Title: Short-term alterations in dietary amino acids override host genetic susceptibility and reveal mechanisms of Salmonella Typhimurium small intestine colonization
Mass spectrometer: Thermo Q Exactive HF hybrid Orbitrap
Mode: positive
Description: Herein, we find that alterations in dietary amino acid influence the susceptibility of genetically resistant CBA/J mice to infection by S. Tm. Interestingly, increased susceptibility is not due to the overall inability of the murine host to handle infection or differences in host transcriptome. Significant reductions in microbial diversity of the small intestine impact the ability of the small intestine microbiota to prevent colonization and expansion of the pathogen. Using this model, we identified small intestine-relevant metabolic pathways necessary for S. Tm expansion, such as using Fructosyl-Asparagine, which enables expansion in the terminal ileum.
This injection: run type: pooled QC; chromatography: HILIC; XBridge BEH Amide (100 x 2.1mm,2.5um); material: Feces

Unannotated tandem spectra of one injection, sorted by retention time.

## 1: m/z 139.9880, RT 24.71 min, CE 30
50.9466, 34
63.0175, 35
116.9722, 100

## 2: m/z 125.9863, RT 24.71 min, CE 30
72.1667, 5
76.4753, 4
84.9602, 100
88.7606, 4

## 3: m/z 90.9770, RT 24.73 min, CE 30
51.9551, 85
53.9391, 100
61.9900, 79
66.0248, 90
88.0131, 81

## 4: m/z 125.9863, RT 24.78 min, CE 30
78.4618, 4
84.9602, 100

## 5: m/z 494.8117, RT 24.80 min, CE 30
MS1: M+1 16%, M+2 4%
58.5999, 39
82.6381, 43
87.6116, 39
88.7768, 39
130.5124, 49
210.0876, 100

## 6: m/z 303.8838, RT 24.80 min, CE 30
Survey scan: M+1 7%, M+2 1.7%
56.9934, 59
80.0497, 100
90.1074, 71
121.0092, 75
176.8481, 74

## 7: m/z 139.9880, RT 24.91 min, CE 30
74.5900, 33
77.8064, 34
105.8036, 35
116.9722, 100

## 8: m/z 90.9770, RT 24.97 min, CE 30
55.5378, 96
61.6922, 99
74.3604, 100

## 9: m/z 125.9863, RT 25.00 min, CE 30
84.9602, 100

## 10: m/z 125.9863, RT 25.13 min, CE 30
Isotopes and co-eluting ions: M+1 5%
50.1783, 5
52.5108, 7
84.9602, 100
94.9102, 6

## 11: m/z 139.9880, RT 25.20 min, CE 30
52.7233, 51
70.3309, 49
85.9950, 49
104.6736, 53
116.9722, 100

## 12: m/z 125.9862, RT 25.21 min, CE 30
52.5674, 4
54.4035, 4
67.7532, 5
74.1533, 5
83.6053, 5
84.9602, 100
92.2752, 5
95.1409, 4
102.9702, 6

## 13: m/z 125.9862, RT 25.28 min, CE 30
58.0021, 6
84.9602, 100

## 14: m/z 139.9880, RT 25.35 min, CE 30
88.6776, 100
109.6921, 83

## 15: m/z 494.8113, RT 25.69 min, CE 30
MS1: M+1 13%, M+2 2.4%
63.4748, 46
70.5122, 48
76.2242, 57
79.2435, 50
125.4358, 55
201.5493, 50
318.7909, 100

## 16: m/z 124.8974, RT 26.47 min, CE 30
49.9990, 21
124.8978, 100

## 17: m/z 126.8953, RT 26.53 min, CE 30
91.6906, 24
126.8954, 100

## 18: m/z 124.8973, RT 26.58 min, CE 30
92.0445, 17
124.8974, 100

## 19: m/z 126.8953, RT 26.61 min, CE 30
93.9982, 19
109.0282, 19
126.8954, 100

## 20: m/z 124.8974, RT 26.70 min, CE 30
83.0960, 17
124.8976, 100

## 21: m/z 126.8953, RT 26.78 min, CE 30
50.5367, 22
58.4498, 24
85.7086, 25
98.5649, 28
99.6410, 25
103.5726, 27
113.1777, 27
126.8955, 100

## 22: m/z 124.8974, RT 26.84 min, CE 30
51.1003, 17
124.8979, 100

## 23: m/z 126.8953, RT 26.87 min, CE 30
74.0001, 15
95.5928, 17
98.3160, 18
126.8955, 100

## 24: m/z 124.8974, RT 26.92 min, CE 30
59.6330, 17
67.6878, 16
70.5414, 15
73.7936, 16
76.8630, 16
83.6875, 15
97.7429, 15
124.8974, 100

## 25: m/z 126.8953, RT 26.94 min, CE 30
50.9161, 21
80.9576, 21
116.0233, 19
126.8959, 100

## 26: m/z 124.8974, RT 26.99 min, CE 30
78.8813, 22
124.8975, 100

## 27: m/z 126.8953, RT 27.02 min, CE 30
53.2554, 17
55.8258, 19
58.5417, 18
60.3080, 17
65.4678, 21
73.5067, 18
86.6157, 19
104.4638, 20
126.8953, 100

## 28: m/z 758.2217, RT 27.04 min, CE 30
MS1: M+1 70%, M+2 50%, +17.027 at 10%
59.9883, 11
73.0470, 39
91.0581, 19
91.9683, 11
149.0455, 27
167.0571, 19
221.0848, 17
225.0433, 17
239.0952, 23
281.0528, 38
299.0619, 100
344.9760, 12
355.0708, 19
359.0307, 34
429.0899, 23
488.2066, 13
503.1075, 15

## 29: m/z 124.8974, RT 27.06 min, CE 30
54.8923, 17
84.0940, 19
124.8976, 100

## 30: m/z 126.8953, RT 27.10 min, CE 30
59.3872, 18
87.1390, 18
102.9232, 19
120.3518, 20
126.8951, 100
